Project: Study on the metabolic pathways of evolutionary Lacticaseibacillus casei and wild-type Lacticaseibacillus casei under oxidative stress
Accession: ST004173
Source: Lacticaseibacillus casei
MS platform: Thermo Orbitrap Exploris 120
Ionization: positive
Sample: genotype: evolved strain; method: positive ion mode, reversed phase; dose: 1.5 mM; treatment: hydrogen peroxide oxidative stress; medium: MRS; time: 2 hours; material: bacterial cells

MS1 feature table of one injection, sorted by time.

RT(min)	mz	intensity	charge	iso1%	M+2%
3.72	583.3295	5.6e6	1	18	-
3.72	316.1291	5.5e6	-	-	-
3.72	489.7847	4.0e6	-	-	-
3.72	358.2700	4.0e6	-	-	-
3.72	374.1710	3.5e6	1	25	-
3.72	441.3075	2.9e6	-	-	-
3.72	82.2737	2.9e6	-	-	-
3.72	318.1816	2.8e6	-	-	-
3.72	690.4297	2.6e6	-	-	-
3.72	408.6757	2.5e6	-	-	-
3.72	409.1787	2.3e6	-	-	-
3.72	550.2620	2.3e6	2	43	-
3.72	534.2946	2.2e6	2	52	-
3.72	639.2409	2.0e6	-	-	-
3.72	645.3696	1.3e7	1	27	-
3.72	667.3512	2.8e6	-	-	-
3.72	568.2988	1.9e6	-	-	-
3.73	82.2742	5.1e6	-	-	-
3.73	84.2680	2.2e6	-	-	-
3.73	395.7431	2.0e6	2	62	-
3.73	768.4964	1.4e7	1	39	12
3.73	381.7266	1.1e7	-	-	-
3.73	384.7513	1.0e7	2	43	-
3.73	426.7622	9.1e6	2	41	-
3.73	745.4198	8.9e6	1	37	11
3.73	373.2133	8.0e6	2	38	-
3.73	464.2726	6.1e6	2	38	-
3.73	829.4407	6.0e6	1	36	-
3.73	314.1787	3.2e6	2	38	-
3.73	407.2804	3.0e6	2	40	-
3.73	556.3077	2.7e6	-	-	-
3.73	472.7853	2.3e6	-	-	-
3.73	460.3117	2.3e6	-	-	-
3.73	388.6783	1.9e6	-	-	-
3.73	571.7732	1.8e6	2	106	-
3.74	423.7373	1.2e7	2	50	-
3.74	627.3517	1.1e7	1	34	9
3.74	407.7315	9.6e6	2	47	-
3.74	415.2237	7.7e6	2	49	-
3.74	852.5187	5.6e6	1	49	-
3.74	564.8211	4.8e6	2	48	-
3.74	204.1230	3.5e6	-	-	-
3.74	432.1927	2.8e6	-	-	-
3.74	449.2909	2.4e6	-	-	-
3.74	814.4557	2.3e6	1	67	-
3.74	91.6099	2.2e6	-	-	-
3.74	430.6887	2.1e6	-	-	-
3.74	431.1916	1.9e6	-	-	-
3.74	650.4325	6.2e6	1	24	-
3.74	494.7987	4.0e6	2	55	-
3.74	586.3071	2.7e6	-	-	-
3.74	579.3293	2.6e6	2	60	-
3.74	595.2905	1.9e6	2	71	-
3.74	486.2855	9.6e6	2	53	-
3.74	586.8344	7.9e6	2	55	-
3.74	245.1859	4.3e6	-	-	-
3.74	692.3504	3.1e6	1	42	-
3.74	555.3348	1.9e6	-	-	-
3.74	601.8447	1.8e6	-	-	-
3.75	345.2014	1.0e7	2	37	-
3.75	403.7396	1.0e7	-	-	-
3.75	406.7645	9.6e6	2	33	-
3.75	689.3959	8.1e6	1	34	-
3.75	353.7147	3.9e6	-	-	-
3.75	318.6733	3.1e6	-	-	-
3.75	601.3165	1.9e6	2	77	-
3.75	457.2887	1.5e7	2	43	-
3.75	767.4639	1.3e7	1	26	-
3.75	445.7502	8.7e6	2	49	-
3.75	812.5231	8.2e6	1	35	-
3.75	448.7756	6.7e6	2	53	-
3.75	395.2264	6.6e6	2	39	-
3.75	516.8118	6.5e6	1	26	-
3.75	789.4460	5.3e6	1	29	-
3.75	496.2769	3.8e6	1	26	-
3.75	429.2933	3.6e6	-	-	-
3.75	616.3018	3.5e6	2	59	-
3.75	593.7857	2.8e6	2	93	-
3.75	87.1660	2.4e6	-	-	-
3.75	711.3770	2.2e6	-	-	-
3.75	471.3040	2.0e6	-	-	-
3.76	851.4848	8.2e6	1	30	12
3.76	194.0811	6.5e6	-	-	-
3.76	437.2370	6.4e6	2	35	-
3.76	600.3331	5.5e6	2	69	-
3.76	896.5448	3.8e6	1	43	-
3.76	873.4666	2.9e6	-	-	-
3.76	508.2986	1.4e7	2	55	-
3.76	608.8472	1.0e7	2	60	-
3.76	525.3250	4.2e6	2	55	-
3.76	265.0971	2.7e6	-	-	-
3.76	653.3391	2.3e6	-	-	-
3.76	618.3026	1.9e6	-	-	-
3.77	649.4016	1.0e7	-	-	-
3.77	733.4216	5.1e6	1	45	-
3.77	694.4589	5.1e6	1	32	-
3.77	517.3128	3.2e6	2	52	-
3.77	617.3033	3.0e6	2	45	-
3.77	639.8184	3.0e6	-	-	-
3.77	504.3378	2.7e6	-	-	-
